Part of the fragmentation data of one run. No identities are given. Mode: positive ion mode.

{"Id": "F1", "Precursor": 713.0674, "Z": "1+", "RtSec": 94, "peaks": [[179.040, 100], [177.044, 91], [285.047, 91], [338.051, 71], [340.048, 56], [287.044, 48], [283.049, 43], [181.038, 19], [88.064, 19], [71.038, 18], [336.056, 16], [393.050, 8], [91.933, 6], [232.044, 5], [446.055, 5], [90.061, 5], [91.928, 5], [342.047, 5], [654.673, 5], [73.035, 4], [221.064, 4]]}

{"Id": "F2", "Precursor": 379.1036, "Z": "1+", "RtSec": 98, "peaks": [[59.061, 100], [88.113, 21], [60.056, 15]]}

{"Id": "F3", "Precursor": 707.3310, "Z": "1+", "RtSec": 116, "peaks": [[403.187, 100], [373.138, 20], [388.163, 19], [492.214, 18], [524.240, 17], [404.192, 15], [556.266, 9], [555.259, 8], [194.082, 6], [611.250, 5], [493.217, 4]]}

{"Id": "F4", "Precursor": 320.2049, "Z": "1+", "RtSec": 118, "peaks": [[320.205, 100], [305.181, 2], [304.173, 1], [292.173, 1], [59.061, 1], [195.042, 1]]}

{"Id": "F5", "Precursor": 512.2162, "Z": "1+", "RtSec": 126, "peaks": [[195.042, 100], [495.191, 97], [83.050, 40], [439.129, 31], [496.195, 17], [189.031, 14], [165.031, 14], [181.026, 12], [113.000, 11], [369.183, 7], [313.120, 7], [245.094, 5], [127.016, 5], [55.022, 4], [196.045, 4]]}

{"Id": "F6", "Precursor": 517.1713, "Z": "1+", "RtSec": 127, "peaks": [[102.128, 100], [517.174, 82], [103.131, 8], [60.082, 6]]}

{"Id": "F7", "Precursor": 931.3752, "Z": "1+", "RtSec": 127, "peaks": [[517.173, 100], [437.194, 16], [518.177, 14]]}

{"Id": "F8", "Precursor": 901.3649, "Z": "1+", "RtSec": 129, "peaks": [[487.163, 100], [437.194, 13], [488.166, 13], [438.198, 5]]}

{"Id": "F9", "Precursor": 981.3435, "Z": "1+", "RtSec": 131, "peaks": [[517.173, 100], [487.163, 48], [518.177, 17], [519.187, 8], [488.167, 6]]}

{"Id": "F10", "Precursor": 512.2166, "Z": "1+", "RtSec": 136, "peaks": [[495.191, 100], [195.042, 93], [83.050, 37], [439.129, 32], [496.195, 18], [181.026, 16], [189.031, 14], [165.031, 13], [313.120, 9], [369.183, 8], [113.000, 8], [127.016, 6], [55.022, 5], [440.132, 5], [245.094, 4], [196.046, 4]]}

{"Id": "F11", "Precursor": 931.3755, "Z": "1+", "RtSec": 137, "peaks": [[517.174, 100], [437.195, 26], [518.177, 17], [438.197, 5]]}

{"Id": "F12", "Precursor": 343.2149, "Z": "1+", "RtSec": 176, "peaks": [[59.061, 100], [301.141, 43], [302.145, 23]]}

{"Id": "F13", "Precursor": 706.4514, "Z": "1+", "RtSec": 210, "peaks": [[259.169, 100], [203.107, 16], [260.172, 11], [57.071, 4]]}

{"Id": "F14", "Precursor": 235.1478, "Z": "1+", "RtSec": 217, "peaks": [[220.125, 100], [235.149, 85], [159.065, 23], [221.129, 16], [118.123, 14], [194.154, 11]]}

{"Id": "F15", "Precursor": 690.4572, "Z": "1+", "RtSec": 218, "peaks": [[259.169, 100], [203.107, 19], [260.173, 11], [57.071, 4]]}

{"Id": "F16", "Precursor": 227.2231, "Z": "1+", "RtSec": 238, "peaks": [[84.960, 100], [143.997, 21], [102.971, 13], [125.987, 10], [95.086, 8], [186.058, 7], [163.030, 6], [109.102, 5], [81.070, 4]]}

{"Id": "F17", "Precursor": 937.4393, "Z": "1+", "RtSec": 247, "peaks": [[659.289, 100], [301.142, 99], [91.930, 28], [660.293, 25], [302.145, 6]]}

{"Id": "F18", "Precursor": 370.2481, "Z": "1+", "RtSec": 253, "peaks": [[334.272, 100], [370.249, 30], [335.275, 19]]}

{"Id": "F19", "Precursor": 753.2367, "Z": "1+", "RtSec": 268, "peaks": [[84.912, 100], [753.233, 22], [91.931, 16]]}

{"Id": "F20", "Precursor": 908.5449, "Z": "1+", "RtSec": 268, "peaks": [[259.169, 100], [203.107, 17], [260.173, 11], [219.102, 5], [555.223, 5]]}

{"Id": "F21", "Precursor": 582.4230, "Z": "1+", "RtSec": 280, "peaks": [[184.074, 100], [524.372, 23], [86.097, 12], [125.000, 5], [91.932, 4]]}

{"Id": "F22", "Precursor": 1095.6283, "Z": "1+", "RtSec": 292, "peaks": [[427.303, 100], [691.313, 36], [428.306, 15], [184.074, 14], [692.321, 11], [91.932, 7]]}

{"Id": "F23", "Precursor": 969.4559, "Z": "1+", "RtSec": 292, "peaks": [[691.314, 100], [184.074, 34], [692.318, 27], [969.448, 8], [91.932, 6], [86.097, 5]]}

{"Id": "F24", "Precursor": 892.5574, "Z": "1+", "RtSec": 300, "peaks": [[219.102, 100], [259.170, 82], [163.039, 62], [203.107, 21], [91.932, 14], [260.172, 12], [184.073, 12], [104.107, 9], [219.174, 9], [220.105, 9], [892.555, 8], [763.402, 6]]}

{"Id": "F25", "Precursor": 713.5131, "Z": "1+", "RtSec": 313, "peaks": [[713.513, 100], [59.061, 31], [301.212, 19], [401.245, 12], [435.291, 7], [653.284, 6], [99.027, 4], [654.286, 3], [475.285, 2], [597.221, 2], [184.074, 2], [541.163, 2], [302.216, 2], [400.251, 2], [91.931, 2], [315.228, 2], [329.098, 2], [163.015, 2]]}

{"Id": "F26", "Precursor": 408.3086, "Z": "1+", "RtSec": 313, "peaks": [[81.019, 100], [250.178, 90], [94.027, 45], [221.175, 41], [266.173, 27], [236.162, 19], [164.105, 13], [206.152, 13], [178.121, 13], [136.074, 12], [150.089, 11], [108.042, 9], [251.181, 9], [192.136, 9], [406.293, 9], [362.303, 8], [122.058, 7], [222.181, 7], [220.167, 6], [248.163, 6], [89.060, 6], [278.210, 5]]}

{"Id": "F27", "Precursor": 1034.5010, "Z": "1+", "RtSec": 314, "peaks": [[184.074, 100], [86.097, 23], [1034.502, 21], [125.000, 14], [185.077, 6]]}

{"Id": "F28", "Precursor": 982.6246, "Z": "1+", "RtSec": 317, "peaks": [[259.169, 100], [203.107, 22], [260.173, 11], [219.102, 7], [184.074, 7], [163.039, 5], [188.084, 4]]}

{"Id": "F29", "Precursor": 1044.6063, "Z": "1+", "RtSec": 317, "peaks": [[250.178, 100], [184.074, 93], [221.175, 59], [81.019, 51], [659.287, 47], [266.173, 42], [408.309, 36], [713.513, 27], [236.162, 22], [86.097, 21], [94.027, 21], [362.303, 19], [714.514, 18], [222.183, 13], [406.292, 12], [125.000, 11], [660.291, 11], [206.152, 10], [136.074, 9], [251.181, 9], [178.121, 9], [150.089, 9]]}

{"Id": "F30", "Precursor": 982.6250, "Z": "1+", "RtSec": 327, "peaks": [[259.169, 100], [203.107, 22], [184.074, 19], [260.172, 10], [188.084, 6]]}

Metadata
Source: Homo sapiens
MS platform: Q-Exactive
Preparation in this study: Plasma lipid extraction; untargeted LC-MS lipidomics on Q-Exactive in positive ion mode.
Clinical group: normal control
Material: plasma
Method: positive mode LC-MS, Q-Exactive
Dataset: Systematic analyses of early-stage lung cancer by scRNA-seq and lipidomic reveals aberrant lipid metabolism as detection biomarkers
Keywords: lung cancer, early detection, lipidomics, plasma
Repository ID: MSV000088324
